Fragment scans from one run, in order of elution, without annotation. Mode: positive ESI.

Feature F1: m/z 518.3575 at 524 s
132.0718=0.08
139.9243=0.09
176.0687=0.30
177.0697=0.15
197.1125=0.21
251.1253=0.17
261.2340=0.08
294.1692=1.00
295.1709=0.17
344.2146=0.09
345.2206=0.09
363.3039=0.10
383.2663=0.09
434.2507=0.08
439.3357=0.08
514.7477=0.08
515.8542=0.08
516.2762=0.10

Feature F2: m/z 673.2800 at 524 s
229.1434=0.21
234.1576=0.21
263.1669=0.23
268.0953=0.21
358.2970=0.29
385.1771=0.22
535.1565=0.23
551.2036=0.35
582.7606=0.22
584.2572=0.23
599.2252=0.51
600.2269=0.23
601.2469=0.23
613.2401=0.47
627.2292=0.40
669.3312=0.22
670.2838=0.24
671.5037=1.00

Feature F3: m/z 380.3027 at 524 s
95.0837=0.52
123.1224=0.62
135.1125=0.70
147.1178=0.80
155.0883=0.50
159.1228=0.49
163.1457=0.63
203.1768=0.65
212.1429=0.49
215.1885=0.51
295.2022=0.76
301.2037=0.58
331.2146=0.60
337.3127=0.82
357.7474=0.52
360.2553=0.77
363.2962=1.00
378.2982=0.77

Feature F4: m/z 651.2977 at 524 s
397.1638=0.24
499.2166=0.29
500.2151=0.31
501.2197=0.21
517.2137=0.17
529.2116=0.26
559.2368=1.00
560.2303=0.59
561.2309=0.26
573.2430=0.56
574.2572=0.32
587.2295=0.51
588.2263=0.24
633.2672=0.68
634.2766=0.53
648.2760=0.22
649.2833=0.23
649.4616=0.19

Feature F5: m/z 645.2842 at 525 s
301.2137=0.24
365.3022=0.23
366.3069=0.14
387.2877=0.14
509.2346=0.12
537.2276=1.00
538.2267=0.41
539.2309=0.13
553.2296=0.13
554.2311=0.14
555.2355=0.25
556.2413=0.13
581.2117=0.33
582.2184=0.21
601.2794=0.15
627.2538=0.13
628.2599=0.15
643.4163=0.13

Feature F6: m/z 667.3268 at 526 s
145.1227=0.18
217.1765=0.16
413.3396=0.13
491.2265=0.15
537.2318=0.13
537.2825=0.17
550.3028=0.15
575.2065=0.14
575.2638=0.30
576.2670=0.25
577.2802=0.13
594.3087=0.16
595.3191=0.21
603.2042=0.13
651.2870=0.13
664.4525=0.13
665.5394=0.16
667.3338=1.00

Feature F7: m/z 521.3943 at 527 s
143.0717=0.25
153.0904=0.22
164.1254=0.22
176.0666=0.21
185.1347=0.23
253.7704=0.22
280.1547=0.33
281.1531=0.35
294.1596=0.27
304.1621=0.22
380.2188=0.22
381.2299=0.39
390.6980=0.24
426.2247=0.21
492.2813=0.24
503.4094=0.22
518.3457=0.85
519.3462=1.00

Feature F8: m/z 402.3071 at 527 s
95.0876=0.26
146.9864=0.31
150.1119=0.31
173.0949=0.51
174.1056=0.28
177.0845=0.26
187.0316=0.28
191.1083=0.28
193.1951=0.30
205.0803=0.27
294.3507=0.29
341.2966=0.42
358.3033=0.28
381.1985=0.29
381.3106=0.66
382.3152=0.44
399.3253=1.00
400.3253=0.94

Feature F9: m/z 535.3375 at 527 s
132.0421=0.32
174.0312=0.30
284.2908=0.29
295.1978=0.30
345.2270=0.31
355.0620=0.31
379.1779=0.35
383.2569=0.51
486.3203=0.69
487.3332=0.43
515.2421=0.51
516.2451=0.39
517.3134=1.00
532.3397=0.65
532.3907=0.31
533.2606=0.61
533.3322=0.45
533.3845=0.38

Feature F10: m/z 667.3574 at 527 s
262.2562=0.74
285.1602=0.48
301.2040=0.51
489.2277=0.61
490.1961=0.59
575.2700=0.69
576.2893=0.79
593.3147=1.00
594.3184=0.67
595.3146=0.67
610.3275=0.61
621.2960=0.55
624.2773=0.50
639.3351=0.80
664.4224=0.83
665.2972=0.69
665.4743=0.61
665.5201=0.68

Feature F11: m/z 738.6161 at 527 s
131.0882=0.03
144.1090=0.02
280.1233=0.02
321.0763=0.02
341.1105=0.02
354.1404=0.02
378.3359=0.02
379.2818=0.67
380.2894=0.73
381.2981=1.00
381.4566=0.02
382.3012=0.28
383.3142=0.16
384.3164=0.04
420.1962=0.02
573.1807=0.02
610.2010=0.02
722.5974=0.03

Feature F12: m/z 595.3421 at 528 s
176.1752=0.40
189.0862=0.42
213.0947=0.47
317.1746=0.38
344.1564=0.46
423.2774=0.42
433.2859=0.41
447.3453=0.38
500.2549=0.41
509.2927=0.51
532.3344=0.39
537.2893=1.00
538.2943=0.57
548.0483=0.38
567.3154=0.51
568.3073=0.55
570.2941=0.38
580.3123=0.41

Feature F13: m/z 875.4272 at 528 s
273.1980=0.10
393.1483=0.10
394.1891=0.12
407.2080=0.13
423.1817=0.16
439.1840=0.25
440.1909=0.17
441.1960=0.20
457.1965=1.00
458.2002=0.25
459.2067=0.71
460.2097=0.15
461.2222=0.20
491.1818=0.11
516.3295=0.11
618.3643=0.12
871.4818=0.14
873.4488=0.13

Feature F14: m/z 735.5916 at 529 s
83.0500=0.06
119.0878=0.07
252.8778=0.05
267.3307=0.05
289.1691=0.05
318.1781=0.05
372.1781=0.05
379.2803=1.00
380.2849=0.26
381.2962=0.55
381.3716=0.05
382.3023=0.20
383.2999=0.11
393.2255=0.06
406.1812=0.05
525.1366=0.05
643.4058=0.05
734.0181=0.06

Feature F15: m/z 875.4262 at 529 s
98.1105=0.07
230.1656=0.07
318.1919=0.09
381.2938=0.08
394.2102=0.07
407.2051=0.08
421.1684=0.08
423.2039=0.09
426.3604=0.07
439.1828=0.08
441.2022=0.22
442.1953=0.09
457.1946=1.00
458.1992=0.29
459.2156=0.42
460.2133=0.21
461.2124=0.09
518.3414=0.10

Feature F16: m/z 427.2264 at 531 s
138.0380=0.06
206.0944=0.06
244.1132=0.09
261.1376=0.10
278.1046=0.49
279.1043=0.16
280.1047=0.07
295.1278=0.23
372.2123=0.05
374.2398=0.04
385.2323=0.08
401.2044=0.13
417.2038=1.00
418.2067=0.32
419.2178=0.89
420.2214=0.25
421.2122=0.15
422.2419=0.08

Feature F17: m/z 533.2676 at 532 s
419.2216=0.17
445.2272=0.15
459.2511=0.13
461.2052=0.22
471.1899=0.20
485.1901=0.14
490.2610=0.19
500.2124=0.30
501.2133=0.14
501.2514=0.13
502.2307=0.16
504.2706=0.14
506.2808=0.15
515.2397=1.00
516.2463=0.64
518.2414=0.15
531.3218=0.17
531.3694=0.19

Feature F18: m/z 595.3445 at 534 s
183.1044=0.31
197.1161=0.33
231.0472=0.32
265.1679=0.31
269.2100=0.29
309.1993=0.33
417.1791=0.32
453.2372=0.37
479.2387=0.38
496.7886=0.35
509.2729=0.29
523.2401=0.32
525.1531=0.34
525.2990=0.40
568.2862=0.47
571.3237=0.31
593.2664=1.00
593.3532=0.55

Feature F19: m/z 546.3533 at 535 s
138.0922=0.10
163.1124=0.11
256.1514=0.15
293.0138=0.11
400.2102=0.10
421.2443=0.11
447.2388=0.10
448.2558=0.11
476.3055=0.09
477.2621=0.33
478.2718=0.14
486.3181=1.00
487.3229=0.50
488.3184=0.11
493.2177=0.11
503.2422=0.17
504.2506=0.11
505.2580=0.17

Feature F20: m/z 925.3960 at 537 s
248.0690=0.07
395.2071=0.06
409.2177=0.11
439.2055=0.22
441.2111=0.16
471.1743=0.12
473.1803=0.08
474.1804=0.09
475.1864=0.08
504.1534=0.06
505.1602=0.19
506.1633=0.11
507.1761=0.11
537.1348=0.07
643.2506=0.10
922.0087=0.17
923.0084=0.08
923.3729=1.00

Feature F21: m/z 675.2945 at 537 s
133.1069=0.35
211.1063=0.41
262.1538=0.38
278.0997=0.34
280.1425=0.38
327.2182=0.50
327.2505=0.38
417.1909=0.45
445.2296=0.34
536.8840=0.34
539.7411=0.32
558.2611=0.32
573.3555=0.32
601.2362=1.00
602.2479=0.59
603.2802=0.41
629.2322=0.53
673.4412=0.45

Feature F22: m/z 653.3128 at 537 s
423.2259=0.20
475.2109=0.19
477.2189=0.17
487.2191=0.20
489.2362=0.16
505.2166=0.27
523.2533=0.19
533.2161=0.21
551.2695=0.21
561.2431=1.00
562.2532=0.23
563.2684=0.20
580.3219=0.16
590.2517=0.34
635.2882=0.86
636.2856=0.16
651.2670=0.23
651.2881=0.31

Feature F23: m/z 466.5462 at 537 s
149.1065=0.37
188.1046=0.41
254.1946=0.42
256.1585=0.41
260.1348=0.43
264.9248=0.45
276.2371=0.39
279.1844=0.36
279.2376=0.36
305.1232=0.37
342.1318=0.37
396.2018=0.47
397.0973=0.39
431.7905=0.39
463.3858=0.62
463.6557=0.43
463.7947=0.43
464.3363=1.00

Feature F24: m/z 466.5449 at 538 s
132.9851=0.33
146.0948=0.38
155.1794=0.39
159.9565=0.35
179.9545=0.44
184.8850=0.40
198.0245=0.35
232.0093=0.38
237.0056=0.36
336.1645=0.84
338.1285=0.34
351.2286=0.38
383.1946=0.49
400.2826=0.46
407.0816=0.46
432.4185=0.45
449.3607=0.52
464.3338=1.00

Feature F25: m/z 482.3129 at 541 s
98.0649=0.02
313.8515=0.02
339.2602=0.02
351.2437=0.02
364.3201=1.00
364.7854=0.02
365.3236=0.27
366.3278=0.03
367.3105=0.02
379.2769=0.03
400.2961=0.49
401.3014=0.13
402.2926=0.13
403.2963=0.03
446.3233=0.78
447.3256=0.28
448.3286=0.02
449.6776=0.02

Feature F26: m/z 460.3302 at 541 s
144.1030=0.08
162.1129=0.20
168.0704=0.17
364.3200=0.80
365.3220=0.32
377.1864=0.08
392.3206=0.34
393.3135=0.11
400.2957=1.00
401.2986=0.30
402.2932=0.30
403.2982=0.09
416.2771=0.08
424.3434=0.23
428.2950=0.55
429.2964=0.12
430.2931=0.16
454.2368=0.08

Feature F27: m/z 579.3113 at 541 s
122.0933=0.58
133.9828=0.71
153.0900=0.53
259.1955=0.48
394.2045=0.47
395.2955=0.53
433.2346=0.61
492.2524=1.00
493.2603=0.63
507.2667=0.49
540.3004=0.52
550.2531=0.51
551.2595=0.70
561.2699=0.66
561.3464=0.58
576.3795=0.58
576.4320=0.49
577.3900=0.85

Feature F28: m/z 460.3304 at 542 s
144.1012=0.05
162.1171=0.06
350.3121=0.07
351.3115=0.06
364.3227=0.83
365.3231=0.26
392.3198=0.44
393.3159=0.13
400.2980=1.00
401.2979=0.44
402.2960=0.31
403.2962=0.16
424.3414=0.18
425.3448=0.07
428.2936=0.52
429.2931=0.14
430.2866=0.21
457.3846=0.06

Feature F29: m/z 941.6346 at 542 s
123.1178=0.02
208.1254=0.02
364.3216=0.34
365.3258=0.11
366.3290=0.03
385.2274=0.02
400.2970=0.23
401.3045=0.08
402.2959=0.10
446.3246=1.00
447.3254=0.28
448.3263=0.05
482.3018=0.97
483.3036=0.32
484.2974=0.40
485.2999=0.12
486.3087=0.02
487.3097=0.02

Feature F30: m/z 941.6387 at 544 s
364.3216=0.17
365.3232=0.05
400.2946=0.07
401.3032=0.02
402.2952=0.02
446.3235=0.36
447.3278=0.10
448.3362=0.02
482.3013=1.00
483.3039=0.27
484.2993=0.32
485.3020=0.05
486.3076=0.01

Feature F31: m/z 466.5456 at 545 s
126.0979=0.43
128.9579=0.47
151.0515=0.45
226.9529=0.47
227.1987=0.54
242.2755=0.54
262.8759=0.48
281.1158=0.48
291.1539=0.50
308.1752=1.00
313.0206=0.45
344.3471=0.46
358.6729=0.45
366.1603=0.48
401.9488=0.45
433.2637=0.46
445.3810=0.76
463.7667=0.49

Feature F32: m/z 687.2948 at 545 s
155.0161=0.59
271.1720=0.65
284.2995=0.69
330.1868=0.65
360.2382=0.64
383.2850=0.62
510.9038=0.59
512.7762=0.64
551.2102=0.75
568.2274=0.65
613.2451=0.84
615.2474=0.69
617.4156=0.68
641.2187=0.68
641.2490=0.98
648.2874=0.65
669.2963=0.77
683.3143=1.00

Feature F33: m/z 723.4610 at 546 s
160.0675=0.60
181.0935=0.60
183.0855=0.67
226.9475=0.65
226.9768=0.58
227.9550=0.75
242.1638=0.96
273.1806=0.58
309.2867=0.61
315.2243=0.71
331.2215=0.71
335.2235=0.61
359.2270=0.70
383.1878=0.99
424.8737=0.64
592.3702=0.60
691.4175=1.00
692.4202=0.66

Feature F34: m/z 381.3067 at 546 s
109.1010=1.00
137.1311=0.38
149.1395=0.43
161.1290=0.65
163.1509=0.51
164.0670=0.50
175.1560=0.41
179.1801=0.42
195.1302=0.42
239.2386=0.40
271.2351=0.40
295.2392=0.41
306.2673=0.66
311.0045=0.42
331.2153=0.43
363.3081=0.75
372.6809=0.45
379.2827=0.57

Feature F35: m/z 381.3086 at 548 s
147.1094=0.57
149.1316=0.65
161.1326=0.93
173.1337=0.70
175.1458=0.93
176.1089=0.56
195.1208=0.67
203.1859=0.68
204.0559=0.66
207.2254=0.56
209.1385=0.57
223.1575=0.68
226.9501=0.98
267.2294=0.57
297.1870=0.57
358.1989=0.70
363.3051=0.93
364.3081=1.00

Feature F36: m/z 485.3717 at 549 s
138.0405=0.15
143.0877=0.10
166.0881=0.10
188.0445=0.09
195.1110=0.09
243.1366=0.09
261.1881=0.10
290.1902=0.11
298.1231=0.10
364.3203=0.59
365.3235=0.34
405.3176=0.09
442.2998=0.12
446.3239=1.00
447.3331=0.23
448.3231=0.11
482.2606=0.12
482.3151=0.12

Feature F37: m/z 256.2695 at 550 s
119.0872=0.86
121.0622=0.68
122.0932=0.92
164.1580=0.81
178.9046=0.68
181.1201=0.64
189.9946=0.66
196.1422=0.63
212.1943=0.63
217.8801=1.00
219.0209=0.59
219.0474=0.66
222.1440=0.71
237.2171=0.75
238.2560=0.95

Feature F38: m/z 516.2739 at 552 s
144.1016=0.08
156.1356=0.06
226.9519=0.08
242.9358=0.10
311.9363=0.07
398.2839=0.76
399.2869=0.24
400.2822=0.20
401.2819=0.10
434.2576=1.00
435.2626=0.24
436.2564=0.45
437.2599=0.25
438.2568=0.12
479.3569=0.12
480.2853=0.32
481.2861=0.08
513.3140=0.07

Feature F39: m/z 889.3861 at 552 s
152.0486=0.21
316.1537=0.22
393.1966=0.34
394.1963=0.21
407.2180=0.31
408.2082=0.41
439.1906=0.48
442.2238=0.22
472.1642=0.43
472.1702=0.56
473.1700=1.00
475.1718=0.31
476.1414=0.25
476.1751=0.23
505.1472=0.33
516.2574=0.37
592.2624=0.26
887.5692=0.30

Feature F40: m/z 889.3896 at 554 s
214.1223=0.11
270.1840=0.19
316.1698=0.12
393.1939=0.25
394.2033=0.16
407.2115=0.80
408.2213=0.14
421.1771=0.17
439.1853=0.85
440.1873=0.23
441.1997=0.16
472.1649=0.27
473.1727=1.00
474.1739=0.46
475.1746=0.27
505.1438=0.32
506.1475=0.18
507.1469=0.09

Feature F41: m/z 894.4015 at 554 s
188.1065=0.06
407.2082=0.13
408.2117=0.14
409.2087=0.09
421.1722=0.07
439.1830=0.09
440.1883=0.08
441.1915=0.09
442.1935=0.05
473.1729=0.20
474.1762=0.13
475.1709=0.21
505.1385=0.06
507.1484=0.06
889.3627=0.07
890.3706=0.54
891.3652=1.00
892.3674=0.56

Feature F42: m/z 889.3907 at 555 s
188.1036=0.11
214.1199=0.08
242.1562=0.09
270.1827=0.12
394.2065=0.07
407.2146=0.54
408.2144=0.19
421.1726=0.18
439.1833=0.50
440.1892=0.24
441.1878=0.13
472.1628=0.17
473.1720=1.00
474.1759=0.27
475.1764=0.12
505.1481=0.13
506.1491=0.14
887.5692=0.07

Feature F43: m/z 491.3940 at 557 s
138.1273=0.75
156.0757=0.71
163.0717=0.90
243.1153=0.81
270.2769=0.86
288.9261=0.85
314.2186=0.92
330.8271=0.73
336.9305=1.00
361.2100=0.76
380.1485=0.73
426.2682=0.75
434.2666=0.81
449.2479=0.76
465.3326=0.81
485.2435=0.76
489.2281=0.81
489.2863=0.73

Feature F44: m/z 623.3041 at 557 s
151.1171=0.22
450.2774=0.22
460.2526=0.22
477.2278=0.28
478.2309=0.25
513.2090=0.29
535.2719=0.28
545.2540=1.00
546.2562=0.49
550.2659=0.36
551.2668=0.28
564.2736=0.23
565.2651=0.21
573.2565=0.20
574.2499=0.28
605.2634=0.40
606.2829=0.31
621.4199=0.56

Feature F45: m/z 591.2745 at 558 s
430.2279=0.18
457.2328=0.24
459.2183=0.23
475.2147=0.21
485.2333=0.47
486.2118=0.36
487.2135=0.38
488.2506=0.17
489.2218=0.19
503.2426=0.22
504.2509=0.21
515.2454=0.98
516.2473=0.37
531.2356=0.70
532.2513=0.52
541.2141=0.21
559.2312=1.00
560.2401=0.23

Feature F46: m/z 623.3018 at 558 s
459.2209=0.22
477.2278=0.27
478.2401=0.20
486.2129=0.29
503.2413=0.28
517.2094=0.24
517.2449=0.18
531.2608=0.19
535.2616=0.34
536.2919=0.19
545.2536=1.00
546.2612=0.60
550.2590=0.33
563.2816=0.18
564.2797=0.19
573.2457=0.74
574.2538=0.35
605.2850=0.46

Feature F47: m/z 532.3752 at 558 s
100.0869=0.36
134.1011=0.41
153.8519=0.35
163.1507=0.37
176.0754=0.41
237.1063=0.39
280.1131=0.55
280.1556=1.00
391.2170=0.36
433.2433=0.36
441.2097=0.35
450.2838=0.42
461.2809=0.42
471.7969=0.37
474.2199=0.37
504.2085=0.44
505.2632=0.66
530.4004=0.43

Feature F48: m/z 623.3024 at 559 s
422.2444=0.07
459.2209=0.10
476.2192=0.10
477.2275=0.07
486.2077=0.09
487.2048=0.08
503.2447=0.10
535.2687=0.14
545.2561=1.00
546.2599=0.56
547.2586=0.14
563.2620=0.08
564.2734=0.14
565.2818=0.07
573.2507=0.41
574.2529=0.23
605.2767=0.52
606.2799=0.27

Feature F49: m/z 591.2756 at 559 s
448.2701=0.21
457.2421=0.17
459.2124=0.21
476.2238=0.21
485.2332=0.71
486.2066=0.62
487.2079=0.34
487.2527=0.20
500.2190=0.22
503.2456=0.21
513.2354=0.26
515.2430=0.39
516.2405=0.32
531.2371=0.67
532.2447=0.21
541.2207=0.29
559.2361=1.00
560.2413=0.34

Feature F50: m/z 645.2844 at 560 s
207.1011=0.35
483.2147=0.37
499.2109=0.31
508.1942=0.31
526.2020=0.36
537.2227=0.26
569.2603=0.29
585.2462=1.00
586.2448=0.56
587.2486=0.42
588.2617=0.27
596.2357=0.30
601.2828=0.27
613.2469=0.75
614.2538=0.39
627.2590=0.35
628.2631=0.32
629.3831=0.25

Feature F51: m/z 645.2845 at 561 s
207.0984=1.00
484.1917=0.31
496.1999=0.33
536.2079=0.38
537.2153=0.41
537.2652=0.37
538.2310=0.33
540.2527=0.34
585.2421=0.83
586.2571=0.96
595.2397=0.35
605.2760=0.40
613.2415=0.60
627.2587=0.84
628.2571=0.37
642.5270=0.31
643.2501=0.47
643.3791=0.39

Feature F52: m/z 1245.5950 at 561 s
362.9286=0.05
370.9619=0.03
533.4337=0.03
546.2651=0.04
581.3878=0.03
591.2744=0.04
595.8773=0.03
605.2756=0.15
606.2794=0.08
623.2064=0.04
623.2859=1.00
624.2899=0.31
625.2936=0.12
627.3580=0.03
645.2681=0.04
647.2725=0.03
974.9073=0.03
1228.4739=0.03

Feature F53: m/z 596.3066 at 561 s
476.2171=0.45
477.2177=0.18
489.2290=0.19
493.2540=0.26
522.2930=0.16
523.3135=0.41
524.3059=0.27
527.3006=0.21
549.2840=0.25
550.3088=0.25
551.3071=0.42
553.2839=0.18
561.2283=0.22
577.2892=0.42
579.3001=0.18
593.2518=0.18
593.2927=0.24
596.2983=1.00

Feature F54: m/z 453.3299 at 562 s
130.1629=0.71
146.0064=0.66
151.0665=0.95
159.1129=0.74
159.1430=0.75
165.0724=0.95
185.0454=1.00
206.1101=0.75
237.1138=0.89
252.8712=0.74
293.1642=0.78
335.3116=0.71
339.1843=0.82
360.1220=0.72
438.4106=0.80
450.1811=0.82
450.2613=0.69
451.3464=0.69

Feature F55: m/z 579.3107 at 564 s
432.1943=0.08
433.2329=0.09
450.2394=0.08
460.2242=0.30
461.2332=0.36
462.2372=0.10
474.2387=0.12
489.2588=0.08
491.2416=0.07
522.3100=0.08
523.3119=0.08
533.2549=0.15
534.2500=0.14
551.2968=0.21
561.2844=1.00
562.2889=0.39
563.2856=0.16
565.4053=0.08

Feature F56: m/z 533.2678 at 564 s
166.1040=0.28
271.1331=0.29
346.6662=0.25
348.2831=0.28
401.2079=0.39
421.2366=0.26
431.1937=0.30
460.2298=0.51
461.2581=0.42
471.2699=0.28
474.2505=1.00
489.2605=0.33
504.2046=0.35
506.2617=0.36
507.2656=0.27
515.2531=0.26
517.2239=0.32
531.3463=0.37

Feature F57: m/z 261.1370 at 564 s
130.0879=0.82
156.0087=0.48
165.1055=0.60
209.0968=0.55
220.8981=0.41
259.0199=0.41
259.1178=1.00
259.1512=0.43
259.2729=0.40

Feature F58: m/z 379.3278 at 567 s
90.9721=0.55
158.9700=0.55
189.1218=0.59
195.1025=0.75
227.1965=0.64
229.1950=0.59
239.1766=0.65
243.9326=0.70
266.1642=0.69
268.9237=0.54
297.1429=0.54
363.3101=0.53
363.3412=1.00
365.3318=0.59
373.8050=0.57
376.3004=0.53
377.2656=0.82
377.3120=0.77

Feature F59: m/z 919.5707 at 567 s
226.9538=0.17
257.1922=0.24
278.1095=0.18
309.9950=0.18
395.2536=0.16
430.3012=0.24
527.4048=0.17
537.2381=0.26
538.2548=0.21
563.4586=0.21
579.2207=0.40
641.2648=1.00
642.2604=0.59
644.3017=0.20
749.4586=0.19
804.4210=0.24
804.4570=0.22
917.5524=0.28

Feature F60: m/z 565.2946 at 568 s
226.9464=0.55
294.9453=0.48
362.9366=0.48
407.1900=0.42
430.9120=0.78
435.2184=0.65
480.2686=0.40
502.4311=0.39
520.4447=0.40
522.3324=0.44
535.2154=0.41
537.2711=0.68
537.2821=1.00
562.3839=0.56
563.2767=0.60
563.3869=0.99
563.4780=0.40
563.5182=0.40

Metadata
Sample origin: Cyanobacteria
MS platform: maXis
Preparation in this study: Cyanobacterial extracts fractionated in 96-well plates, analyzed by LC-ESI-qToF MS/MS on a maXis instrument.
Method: LC-ESI-qToF MS/MS, maXis
Dataset: Cyanobacteria
